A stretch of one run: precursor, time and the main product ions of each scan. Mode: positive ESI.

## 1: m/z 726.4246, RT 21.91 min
357.2452 | 2; 364.3009 | 3
379.1223 | 3; 392.3709 | 5
475.5590 | 3; 557.4146 | 2
586.4821 | 2; 596.3705 | 4
605.6237 | 2; 626.3925 | 3
627.6874 | 7; 628.7159 | 16
639.3820 | 100; 640.3275 | 7
641.3071 | 5; 645.5104 | 2
650.4812 | 4; 651.4663 | 4
665.0814 | 5; 666.5431 | 16
667.6946 | 6; 668.7234 | 9
669.5168 | 3; 682.4176 | 4
683.2363 | 4; 688.2888 | 2
690.5275 | 2; 691.6604 | 3
694.6144 | 3; 697.4976 | 3
708.5194 | 12; 709.6511 | 11

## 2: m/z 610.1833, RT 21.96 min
149.0444 | 44; 167.0550 | 16
221.0838 | 54; 225.0420 | 8
239.0943 | 31; 266.9983 | 5
268.9769 | 4; 281.0502 | 28
285.0089 | 100; 299.0609 | 50
339.0377 | 3; 344.9756 | 14
355.0691 | 97; 359.0290 | 3
400.9834 | 20; 415.0354 | 7
418.9942 | 19; 442.3056 | 3
464.2213 | 3; 525.2691 | 2
526.3629 | 5

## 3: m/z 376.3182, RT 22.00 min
95.0738 | 7; 141.0671 | 7
169.1085 | 10; 185.1624 | 13
201.2115 | 7; 209.1564 | 6
210.1234 | 5; 221.2527 | 5
221.9263 | 6; 227.1339 | 7
233.0771 | 5; 234.2223 | 32
243.2932 | 6; 246.2123 | 5
253.3172 | 8; 261.0388 | 7
263.2407 | 12; 269.0741 | 6
275.2115 | 7; 291.1183 | 21
293.3289 | 23; 294.1624 | 11
303.1786 | 9; 304.1905 | 9
314.9609 | 5; 316.2859 | 8
318.3766 | 17; 320.3438 | 11
327.2976 | 9; 330.2943 | 8
331.2646 | 13; 340.2685 | 25
341.2024 | 54; 355.9353 | 8
358.3500 | 99; 359.3298 | 100

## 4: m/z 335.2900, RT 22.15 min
81.0243 | 5; 97.1269 | 4
109.0597 | 13; 123.0538 | 13
137.1280 | 10; 149.1103 | 4
151.1377 | 6; 165.0362 | 11
177.2154 | 3; 179.1757 | 8
187.1927 | 3; 193.2167 | 5
205.2132 | 4; 207.2558 | 6
209.2189 | 7; 217.2491 | 3
221.2334 | 9; 223.1809 | 6
233.2795 | 3; 235.2255 | 7
237.2215 | 4; 247.2705 | 3
251.3136 | 7; 263.1958 | 4
265.2301 | 11; 275.2597 | 4
277.2372 | 5; 278.3043 | 4
279.1846 | 10; 289.2846 | 6
299.3730 | 17; 300.2635 | 3
305.3609 | 3; 307.2837 | 7
317.3486 | 100; 318.2896 | 7

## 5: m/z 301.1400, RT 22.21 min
83.0782 | 2; 109.0848 | 5
123.0799 | 3; 135.1056 | 9
137.0999 | 6; 147.0959 | 3
149.0599 | 11; 153.1356 | 20
154.9893 | 3; 161.1186 | 18
163.0911 | 4; 171.1096 | 3
177.1536 | 15; 179.2007 | 8
189.0838 | 7; 203.2149 | 9
205.1298 | 7; 213.0961 | 5
217.0939 | 100; 218.0823 | 3
227.1781 | 14; 231.1378 | 15
240.2932 | 13; 241.0457 | 8
243.2620 | 8; 244.0835 | 7
245.2008 | 18; 257.1569 | 11
259.2087 | 12; 271.2095 | 3
273.2820 | 8; 274.7788 | 4
281.2425 | 3; 282.3118 | 10
283.1387 | 71; 284.1339 | 14

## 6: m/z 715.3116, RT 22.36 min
622.3214 | 35; 635.3475 | 11
642.2788 | 13; 655.6888 | 3
657.1938 | 3; 697.5797 | 21
698.3362 | 100; 699.3217 | 3

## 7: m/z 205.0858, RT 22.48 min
106.9736 | 5; 109.1090 | 7
121.0739 | 23; 133.1098 | 7
135.0720 | 9; 145.0333 | 17
147.1309 | 6; 149.1425 | 100
162.1617 | 7; 163.0885 | 46
163.9033 | 13; 170.2148 | 3
187.1736 | 90; 188.1653 | 24

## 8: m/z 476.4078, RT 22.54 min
209.2285 | 6; 275.2745 | 2
321.3828 | 7; 322.3619 | 3
347.3098 | 2; 364.3159 | 100
365.3746 | 21; 416.3138 | 2
419.3967 | 3; 420.3528 | 10
433.4332 | 3; 441.4804 | 19
458.3375 | 14; 459.4097 | 35
460.2573 | 2

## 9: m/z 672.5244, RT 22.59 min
177.1043 | 2; 459.2693 | 100
552.5052 | 2; 574.5704 | 9
587.4918 | 3; 612.1423 | 4
613.3699 | 6; 614.5125 | 3
640.4496 | 3; 654.3835 | 11
655.4510 | 28

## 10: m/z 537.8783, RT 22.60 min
91.0540 | 4; 105.0332 | 14
115.0539 | 4; 117.0693 | 9
149.0444 | 32; 150.0433 | 4
151.0413 | 5; 167.0547 | 8
167.0849 | 4; 193.1006 | 73
194.1042 | 8; 217.1003 | 4
223.0657 | 4; 263.9016 | 9
281.0499 | 15; 282.0506 | 10
283.0468 | 15; 295.1466 | 8
299.0609 | 32; 300.0613 | 16
301.0580 | 24; 304.9037 | 22
322.9140 | 48; 344.9751 | 4
346.9716 | 7; 360.8377 | 22
361.0258 | 3; 394.8426 | 8
415.0331 | 6; 416.0353 | 8
417.0340 | 21; 419.8513 | 97
435.8474 | 9; 436.8534 | 14
453.8565 | 19; 478.8646 | 100

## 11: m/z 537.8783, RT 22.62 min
193.1329 | 5; 223.1348 | 2
281.0459 | 14; 281.9970 | 13
282.9943 | 12; 295.1704 | 13
296.2459 | 3; 297.1825 | 4
298.1276 | 2; 313.1812 | 4
321.2331 | 3; 399.1908 | 26
400.2018 | 12; 417.2198 | 4
419.8599 | 10; 477.6507 | 7
478.8732 | 16; 503.5163 | 3
504.1762 | 22; 505.2165 | 40
519.4589 | 16; 520.2390 | 66
521.1288 | 100; 521.7908 | 5
529.0070 | 2

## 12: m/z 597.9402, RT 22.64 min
255.2994 | 5; 283.2024 | 4
293.2534 | 4; 371.3257 | 4
409.2431 | 6; 411.1813 | 6
419.3434 | 4; 423.3173 | 4
450.3358 | 3; 455.2825 | 5
456.3306 | 5; 482.2239 | 4
492.2603 | 4; 499.1559 | 4
509.3385 | 6; 510.4595 | 4
513.2291 | 14; 522.5535 | 4
523.4634 | 4; 526.5338 | 3
535.0679 | 5; 537.6833 | 41
538.4664 | 5; 539.2316 | 13
540.2670 | 5; 541.2541 | 40
542.3118 | 14; 552.5726 | 5
553.6039 | 4; 555.4828 | 4
561.7144 | 9; 563.6019 | 8
579.7883 | 34; 581.1943 | 100
582.3083 | 8; 586.8799 | 4

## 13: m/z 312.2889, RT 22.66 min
111.1183 | 3; 125.1673 | 6
128.0675 | 4; 128.8459 | 4
138.0665 | 5; 138.9174 | 4
151.0760 | 7; 156.1751 | 3
157.1008 | 4; 159.1684 | 4
163.1650 | 4; 172.1605 | 4
192.1202 | 4; 195.1616 | 3
196.1921 | 5; 198.1389 | 4
210.1924 | 4; 212.0344 | 6
214.1560 | 5; 222.2565 | 6
227.0858 | 5; 243.2495 | 4
249.1996 | 6; 252.3038 | 17
253.3075 | 9; 254.2416 | 7
256.1840 | 4; 267.3141 | 5
270.1594 | 18; 276.2903 | 11
279.2408 | 4; 280.2251 | 18
281.2368 | 14; 284.3018 | 11
294.1988 | 100; 295.2337 | 17

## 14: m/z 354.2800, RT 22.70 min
103.0552 | 100; 175.0657 | 60
294.2849 | 2; 319.2517 | 8
336.3257 | 28; 337.2622 | 70

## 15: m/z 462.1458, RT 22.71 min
100.1123 | 2; 120.9664 | 4
145.9967 | 6; 176.9920 | 21
177.9953 | 4; 178.9964 | 3
195.0026 | 6; 196.0052 | 3
339.2815 | 2; 400.2302 | 3
401.2358 | 3; 417.2354 | 12
418.2402 | 100; 419.2461 | 77

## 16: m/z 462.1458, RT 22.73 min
307.3102 | 3; 308.3626 | 2
341.0673 | 2; 360.4070 | 2
377.1603 | 3; 399.2755 | 2
400.3841 | 5; 401.3427 | 26
402.3270 | 3; 404.2529 | 2
417.2369 | 14; 418.2614 | 100
419.2276 | 50; 427.3000 | 4
443.3473 | 14; 444.5259 | 31
445.1846 | 95; 454.0253 | 2

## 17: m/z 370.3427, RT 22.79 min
106.8839 | 2; 109.1013 | 2
116.9676 | 20; 118.9832 | 2
135.0798 | 17; 136.0833 | 10
140.1430 | 4; 149.0590 | 8
150.0634 | 4; 195.0354 | 100
248.1726 | 6; 268.9496 | 6
310.9970 | 4; 328.0798 | 4
329.0059 | 3; 352.3894 | 3
353.0461 | 2

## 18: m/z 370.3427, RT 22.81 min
85.0803 | 4; 135.1501 | 7
136.0331 | 5; 164.0924 | 5
195.0594 | 23; 212.2340 | 5
220.2327 | 7; 226.1938 | 6
227.0998 | 8; 247.2523 | 24
248.2185 | 77; 257.3066 | 12
260.1257 | 6; 268.2289 | 5
268.9849 | 6; 281.2174 | 4
282.1548 | 5; 285.3182 | 5
294.3251 | 5; 295.0580 | 15
297.1864 | 5; 310.0154 | 21
311.1346 | 16; 312.2483 | 12
314.1332 | 6; 324.0947 | 8
325.3040 | 8; 326.1659 | 10
327.1005 | 11; 328.2193 | 11
329.0793 | 45; 340.3739 | 5
352.2946 | 100; 353.2344 | 96
355.1221 | 12; 360.2683 | 5

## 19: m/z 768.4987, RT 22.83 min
166.1888 | 5; 324.3152 | 4
367.2971 | 7; 371.3496 | 18
399.3832 | 32; 406.3847 | 6
453.3049 | 100; 454.2494 | 8
465.3009 | 4; 481.4635 | 35
482.3511 | 6; 567.4196 | 12
571.4109 | 58; 582.2950 | 6
596.2590 | 5; 599.5259 | 18
600.3948 | 4; 627.5916 | 13
650.4987 | 6; 653.5273 | 4
682.7773 | 4; 683.6184 | 9
684.4418 | 5; 686.3417 | 5
693.6384 | 10; 707.3755 | 10
708.4022 | 8; 709.6226 | 18
721.5972 | 74; 723.5605 | 9
724.3129 | 5; 725.4777 | 13
736.7781 | 11; 738.0453 | 8
750.6754 | 23; 751.6625 | 28

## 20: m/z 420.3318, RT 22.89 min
171.1378 | 28; 266.2841 | 100

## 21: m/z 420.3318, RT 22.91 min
171.1720 | 36; 266.2949 | 34
266.9195 | 2; 403.3051 | 100

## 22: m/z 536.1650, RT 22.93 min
149.0445 | 50; 167.0550 | 19
184.0728 | 5; 221.0838 | 10
223.0628 | 10; 225.0426 | 3
239.0944 | 7; 281.0504 | 59
299.0609 | 100; 320.9185 | 2
326.9645 | 3; 341.0164 | 8
344.9758 | 23; 355.0695 | 3
359.0277 | 15; 415.0354 | 46
415.1882 | 2; 417.8560 | 7
433.2014 | 5; 476.8693 | 7
503.1053 | 3

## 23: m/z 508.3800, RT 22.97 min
104.1048 | 84; 184.1378 | 6
283.2049 | 7; 314.2063 | 4
366.7308 | 12; 367.4081 | 69
368.1710 | 4; 373.2821 | 5
377.3395 | 5; 382.2880 | 4
387.4279 | 4; 396.3912 | 4
406.3304 | 28; 407.1803 | 4
420.4476 | 4; 421.4119 | 32
423.1696 | 11; 424.2422 | 5
431.4557 | 10; 432.4618 | 4
434.4128 | 7; 435.2651 | 5
437.4379 | 5; 447.8167 | 3
448.5299 | 5; 449.7820 | 13
450.6778 | 8; 452.4292 | 14
463.9323 | 7; 465.2281 | 6
472.3108 | 8; 473.3769 | 7
478.1327 | 6; 488.3803 | 6
490.3961 | 100; 491.3265 | 69

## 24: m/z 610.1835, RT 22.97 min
149.0443 | 16; 167.0549 | 5
221.0837 | 26; 239.0941 | 16
281.0500 | 14; 285.0087 | 31
299.0608 | 22; 344.9755 | 5
355.0689 | 100; 400.9834 | 9
415.0351 | 10; 418.9942 | 7
525.3803 | 2

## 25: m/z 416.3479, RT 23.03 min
117.1536 | 7; 176.9843 | 34
179.1628 | 6; 181.1549 | 5
229.2044 | 4; 267.1728 | 4
273.1843 | 4; 276.0328 | 5
283.3082 | 26; 291.0063 | 5
295.3620 | 4; 297.3458 | 51
304.2902 | 6; 316.2852 | 7
331.0056 | 9; 332.1613 | 11
337.3248 | 10; 339.3065 | 10
344.2791 | 7; 353.0604 | 11
356.2219 | 17; 357.3208 | 9
358.2625 | 14; 359.3337 | 5
360.2578 | 12; 361.2778 | 13
362.1281 | 5; 369.4247 | 5
370.3170 | 7; 371.2817 | 6
373.1635 | 9; 380.1960 | 4
381.2757 | 24; 398.2347 | 71
399.3317 | 100; 407.7003 | 12

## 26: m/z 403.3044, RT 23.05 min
107.1044 | 4; 137.0526 | 3
171.0710 | 51; 181.2116 | 3
195.1348 | 4; 197.1049 | 5
211.1725 | 4; 219.1665 | 4
221.1521 | 4; 244.1179 | 14
245.2211 | 3; 249.1302 | 5
255.2087 | 8; 259.2124 | 6
263.1687 | 3; 273.2145 | 4
283.2399 | 21; 284.3250 | 15
301.3194 | 8; 318.0317 | 8
319.1898 | 7; 321.1306 | 5
329.1706 | 94; 343.1926 | 30
344.0423 | 6; 345.1837 | 14
347.2494 | 4; 357.4144 | 17
360.0751 | 6; 361.2789 | 10
367.2476 | 3; 375.3763 | 4
385.2611 | 100; 386.2502 | 12
387.1773 | 5; 394.9814 | 4

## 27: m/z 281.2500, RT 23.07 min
95.1018 | 5; 97.1037 | 3
111.1358 | 3; 127.0883 | 2
141.0974 | 4; 149.1721 | 2
151.1078 | 12; 165.1794 | 11
169.1889 | 11; 179.2021 | 5
180.2290 | 2; 183.2186 | 8
193.2115 | 3; 197.1643 | 9
206.1757 | 5; 207.1532 | 25
211.1958 | 8; 223.2623 | 4
224.2639 | 8; 225.1631 | 5
235.2769 | 38; 238.2955 | 4
239.1708 | 2; 245.2364 | 14
246.2470 | 5; 263.2755 | 100
264.2337 | 16

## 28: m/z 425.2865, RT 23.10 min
141.1855 | 8; 197.1524 | 5
209.1949 | 4; 239.2442 | 7
267.2495 | 9; 281.2204 | 4
284.9102 | 7; 293.3588 | 4
295.2304 | 8; 299.1938 | 4
303.3129 | 6; 307.2656 | 6
309.3448 | 4; 313.2052 | 5
319.1910 | 5; 325.1634 | 4
327.2853 | 8; 337.3054 | 4
341.2218 | 4; 347.3378 | 5
351.3933 | 12; 362.1537 | 4
363.3034 | 5; 364.4408 | 7
365.3835 | 38; 366.4182 | 12
367.3170 | 18; 369.3451 | 10
379.4074 | 12; 381.0874 | 7
383.2729 | 6; 389.3861 | 8
393.3636 | 5; 397.4037 | 8
407.3126 | 100; 408.3345 | 35

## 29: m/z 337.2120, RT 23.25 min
111.1101 | 3; 137.0796 | 3
149.1134 | 3; 165.2115 | 6
189.2261 | 3; 191.2305 | 4
193.1208 | 4; 197.1879 | 4
205.1578 | 2; 209.2067 | 4
211.1703 | 3; 215.2050 | 3
225.2177 | 7; 231.0920 | 4
237.2411 | 4; 239.1151 | 4
245.1877 | 5; 249.2249 | 4
253.2675 | 3; 255.2758 | 5
263.2348 | 9; 265.2219 | 10
267.2976 | 4; 277.1076 | 13
278.1077 | 3; 279.1988 | 5
291.2346 | 9; 294.2033 | 4
295.1813 | 7; 301.3487 | 10
302.2414 | 6; 305.3012 | 5
309.1572 | 3; 314.2202 | 3
319.2824 | 100; 320.2903 | 23

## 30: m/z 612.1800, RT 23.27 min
149.0445 | 17; 151.0415 | 2
167.0545 | 5; 221.0839 | 22
222.0842 | 6; 223.0798 | 9
225.0416 | 2; 239.0945 | 16
240.0941 | 4; 241.0899 | 3
269.2470 | 2; 281.0507 | 7
283.0476 | 6; 285.0096 | 11
286.0098 | 4; 287.0070 | 9
299.0611 | 16; 300.0624 | 6
301.0586 | 14; 346.9755 | 2
355.0695 | 66; 356.0697 | 40
357.0668 | 100; 369.1813 | 17
370.1804 | 3; 387.1903 | 3
402.9820 | 8; 415.0363 | 3
416.0393 | 3; 417.0341 | 14
418.9987 | 2; 419.9919 | 2
420.9946 | 6; 491.0544 | 6
555.2623 | 4; 556.2621 | 2

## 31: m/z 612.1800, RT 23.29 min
221.0639 | 3; 223.1419 | 3
281.0219 | 3; 283.0940 | 3
355.0559 | 53; 356.0474 | 34
357.0622 | 100; 369.1626 | 12
370.1020 | 2; 371.2061 | 3
373.1286 | 7; 387.2876 | 2
417.1416 | 2; 527.2505 | 5
549.3317 | 2; 552.4312 | 3
554.5130 | 3; 555.4330 | 8
556.3437 | 4; 579.1683 | 9
593.5140 | 5; 594.4330 | 11
595.3175 | 12; 603.9215 | 2

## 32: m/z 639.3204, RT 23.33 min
369.2187 | 12; 433.1881 | 4
583.3132 | 27; 611.3976 | 100
612.2564 | 3; 621.3447 | 6

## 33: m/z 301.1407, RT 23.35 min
97.1193 | 5; 108.9854 | 4
137.0821 | 5; 140.1698 | 4
158.8916 | 4; 163.0920 | 5
167.1249 | 3; 169.1753 | 5
189.2077 | 5; 191.1151 | 10
199.1600 | 4; 199.9486 | 6
202.1248 | 3; 203.1621 | 6
205.1259 | 8; 217.1413 | 15
217.9304 | 3; 219.1727 | 10
227.0434 | 12; 229.0767 | 6
239.2047 | 5; 240.2100 | 34
241.1185 | 39; 243.1575 | 12
244.2613 | 5; 245.1027 | 19
255.2403 | 11; 259.1965 | 11
264.8661 | 23; 266.1892 | 3
270.3138 | 44; 274.1708 | 5
279.0591 | 7; 282.3394 | 75
283.2776 | 100; 284.2227 | 8

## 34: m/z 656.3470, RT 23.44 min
255.2268 | 5; 362.2273 | 8
390.4048 | 5; 391.4174 | 5
454.3881 | 4; 468.4525 | 5
477.5022 | 7; 480.3707 | 6
483.4327 | 6; 502.5859 | 4
510.6219 | 6; 526.3107 | 6
541.5573 | 7; 543.5027 | 6
544.5803 | 20; 558.5726 | 6
571.2007 | 19; 572.1642 | 4
579.5410 | 14; 580.6654 | 100
581.6006 | 9; 582.4215 | 6
593.4335 | 11; 595.3853 | 12
596.3517 | 11; 598.4085 | 45
599.3287 | 6; 600.4571 | 17
608.5297 | 5; 609.5913 | 5
612.9151 | 17; 621.3210 | 13
624.8948 | 10; 638.4910 | 67
639.5780 | 42; 646.4430 | 5

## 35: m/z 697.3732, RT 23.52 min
277.3444 | 8; 299.2760 | 6
311.1650 | 6; 371.2050 | 9
429.2561 | 6; 431.3097 | 6
443.2769 | 6; 508.4105 | 5
509.4153 | 9; 510.4570 | 12
526.9315 | 5; 550.5865 | 9
576.5074 | 5; 577.6125 | 25
595.3809 | 5; 598.7946 | 9
599.6171 | 97; 603.8420 | 5
612.2843 | 17; 613.1455 | 13
636.3502 | 7; 637.4828 | 27
638.5123 | 15; 639.4440 | 100
640.3077 | 5; 641.4597 | 13
651.4784 | 6; 653.5795 | 14
661.4902 | 10; 666.2153 | 6
667.4038 | 10; 677.0059 | 5
678.6254 | 16; 679.4136 | 47
680.5247 | 29; 688.8389 | 9

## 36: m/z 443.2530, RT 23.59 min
121.0403 | 3; 123.0518 | 3
144.8726 | 3; 151.1777 | 4
176.9920 | 48; 193.2493 | 6
195.2171 | 4; 198.2146 | 3
236.2524 | 3; 243.1860 | 4
275.0865 | 3; 289.3343 | 4
311.2532 | 6; 313.3345 | 3
317.2670 | 7; 323.1893 | 19
324.3824 | 4; 328.2317 | 3
341.2717 | 3; 345.2979 | 12
358.1943 | 8; 359.2283 | 6
363.3981 | 18; 380.4232 | 8
383.2055 | 18; 384.2802 | 5
385.2889 | 18; 386.4005 | 3
387.2150 | 8; 400.2629 | 6
407.3027 | 9; 408.4373 | 6
416.1222 | 3; 425.3384 | 100
426.4749 | 19; 435.2738 | 4

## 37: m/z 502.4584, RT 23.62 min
140.1037 | 6; 251.1841 | 4
363.3634 | 41; 389.4436 | 8
390.3791 | 100; 391.2657 | 5
441.2709 | 6; 459.3221 | 5
485.3868 | 6

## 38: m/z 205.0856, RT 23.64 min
95.0501 | 3; 111.1435 | 4
121.0605 | 13; 135.1449 | 48
146.0928 | 15; 147.0299 | 14
149.1245 | 100; 150.0649 | 4
163.0987 | 56; 177.2307 | 33
187.1862 | 61; 188.1647 | 29

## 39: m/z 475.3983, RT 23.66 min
209.1165 | 4; 321.2785 | 25
363.3003 | 100; 364.3304 | 7
403.3469 | 7; 419.2839 | 7
457.4109 | 5; 460.4163 | 19
461.4660 | 3

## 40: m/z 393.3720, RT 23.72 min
95.1167 | 3; 109.1486 | 9
122.9988 | 7; 137.1792 | 3
149.1314 | 4; 151.1505 | 12
154.9570 | 4; 165.1223 | 3
179.1236 | 2; 191.2377 | 6
193.2089 | 6; 219.1364 | 3
233.2170 | 8; 251.2387 | 3
261.3280 | 2; 265.1673 | 2
271.1697 | 3; 277.2322 | 4
279.2426 | 2; 281.1840 | 3
305.3099 | 3; 309.1299 | 3
319.2603 | 3; 333.1759 | 7
334.0888 | 3; 335.3151 | 4
347.3686 | 5; 351.3791 | 2
357.3549 | 17; 375.3067 | 100
376.2644 | 31

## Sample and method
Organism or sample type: Homo sapiens
Instrument: LTQ Orbitrap Velos
Study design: Primary human airway epithelial cells were infected with icMERS-CoV or mock-infected and collected over a time course (0 to 48 h) for lipidomics. The design allows comparison of infected versus mock cells at matched time points.
Extract: MPLEx chloroform/methanol, organic phase
Method: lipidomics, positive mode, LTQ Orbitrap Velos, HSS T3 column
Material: primary human airway epithelial cells
Time: 36 h
Treatment: mock infection
Dataset: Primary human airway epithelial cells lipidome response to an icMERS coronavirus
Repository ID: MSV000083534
